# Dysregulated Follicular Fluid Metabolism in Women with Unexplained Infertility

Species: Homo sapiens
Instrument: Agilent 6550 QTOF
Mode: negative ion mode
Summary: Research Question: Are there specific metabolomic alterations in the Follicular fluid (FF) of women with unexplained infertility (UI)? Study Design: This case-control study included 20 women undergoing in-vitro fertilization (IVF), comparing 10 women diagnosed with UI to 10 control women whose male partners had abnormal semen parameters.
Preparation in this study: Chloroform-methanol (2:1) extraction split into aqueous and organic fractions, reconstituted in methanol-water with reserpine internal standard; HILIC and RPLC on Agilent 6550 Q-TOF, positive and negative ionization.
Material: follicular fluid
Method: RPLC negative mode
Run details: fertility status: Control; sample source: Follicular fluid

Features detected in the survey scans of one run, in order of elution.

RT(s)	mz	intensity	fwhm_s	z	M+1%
63	130.8859	7.5e4	6	-	-
63	128.8890	6.9e4	6	-	-
63	132.8828	2.7e4	6	-	-
63	138.9168	1.0e4	6	-	-
63	170.8300	7.9e3	20	-	-
63	131.8862	7.6e3	7	-	-
63	168.8330	4.8e3	20	-	-
65	268.7965	1.3e5	16	-	-
65	266.7984	7.0e4	14	-	-
65	150.8831	3.2e4	14	-	-
65	152.8798	3.2e4	16	-	-
65	210.8380	2.5e4	16	-	-
65	208.8409	1.9e4	12	-	-
68	215.0276	2.1e4	24	-	-
68	278.8249	1.9e4	16	-	-
68	180.9684	2.9e3	25	-	-
68	156.9520	2.9e3	21	-	-
79	187.0035	1.3e5	16	1	8
79	295.0448	1.3e5	12	1	8
79	167.0171	5.7e4	25	1	7
79	129.0522	3.5e4	12	-	-
79	145.0579	2.1e4	22	-	-
79	154.0582	1.5e4	18	-	-
79	353.0016	1.4e4	12	-	-
79	470.9149	1.3e4	12	-	-
79	412.9567	1.0e4	12	-	-
79	410.9592	8.7e3	12	-	-
79	472.9121	7.0e3	12	-	-
79	414.9558	4.6e3	12	-	-
79	131.0763	4.4e3	16	-	-
79	586.8315	3.8e3	12	-	-
79	173.0970	3.6e3	19	-	-
83	107.0470	1.1e4	19	-	-
83	191.0149	7.1e3	19	-	-
83	134.8904	5.6e3	15	-	-
83	244.9609	3.2e3	16	-	-
87	130.0831	7.3e3	18	-	-
87	234.8534	6.5e3	28	-	-
87	154.9089	5.1e3	19	-	-
87	236.8517	4.7e3	18	-	-
87	203.0778	3.5e3	26	-	-
87	176.8959	3.5e3	26	-	-
87	260.8683	3.3e3	18	-	-
87	292.8103	3.1e3	15	-	-
91	245.0865	3.1e4	26	1	16
91	263.0975	1.1e4	17	-	-
91	303.0445	7.2e3	24	-	-
91	164.0670	6.2e3	11	-	-
91	179.0517	5.0e3	17	-	-
94	318.0492	3.6e4	18	1	17
94	207.0362	2.6e4	18	1	12
94	481.0121	2.6e4	18	1	21
94	284.0620	2.2e4	18	1	16
94	538.9698	7.4e3	19	-	-
94	542.9957	6.4e3	16	1	18
94	441.9787	5.7e3	19	1	17
94	540.9667	5.7e3	19	1	19
94	596.9281	5.3e3	19	1	22
94	869.1006	4.9e3	16	-	-
94	656.8849	3.6e3	22	1	22
94	654.8853	2.9e3	22	-	-
94	394.0153	2.9e3	18	-	-
97	423.0538	3.2e4	18	1	19
97	362.0375	1.4e4	18	-	-
97	336.0589	1.1e4	22	1	17
97	178.0450	1.0e4	26	-	-
103	146.0780	1.1e4	11	-	-
103	196.0681	4.4e3	11	-	-
103	584.1590	2.9e3	11	-	-
109	229.0485	1.2e4	45	1	12
113	154.8933	3.2e3	398	-	-
124	242.0750	8.3e4	11	1	7
124	292.0663	2.0e4	11	1	10
126	394.0622	3.3e3	39	-	-
135	350.0741	4.9e3	42	1	21
137	257.8135	3.4e3	46	-	-
191	142.0626	4.5e4	18	1	13
191	186.0512	1.2e4	19	1	13
191	146.8629	8.3e3	402	-	-
193	144.8660	8.6e3	402	-	-
201	209.0897	8.7e3	31	1	12
213	201.7975	1.1e4	349	-	-
214	193.8109	5.4e3	349	-	-
219	197.8041	1.1e5	419	-	-
242	199.8008	5.1e4	347	-	-
244	195.8071	8.5e4	423	-	-
248	317.1158	3.1e3	32	-	-
250	198.8037	2.8e3	340	-	-
277	361.1447	1.2e5	21	1	15
277	397.1200	1.8e4	21	1	19
277	419.1011	1.2e4	20	1	16
281	172.8377	6.6e3	221	-	-
286	255.1082	4.3e3	24	1	22
291	219.8406	4.9e3	230	-	-
292	174.8351	6.7e3	328	-	-
295	221.8390	4.0e3	216	-	-
295	257.8140	3.9e3	185	-	-
307	255.8168	3.5e3	189	1	11
309	398.0556	3.2e3	13	1	28
311	383.1458	1.0e4	31	1	24
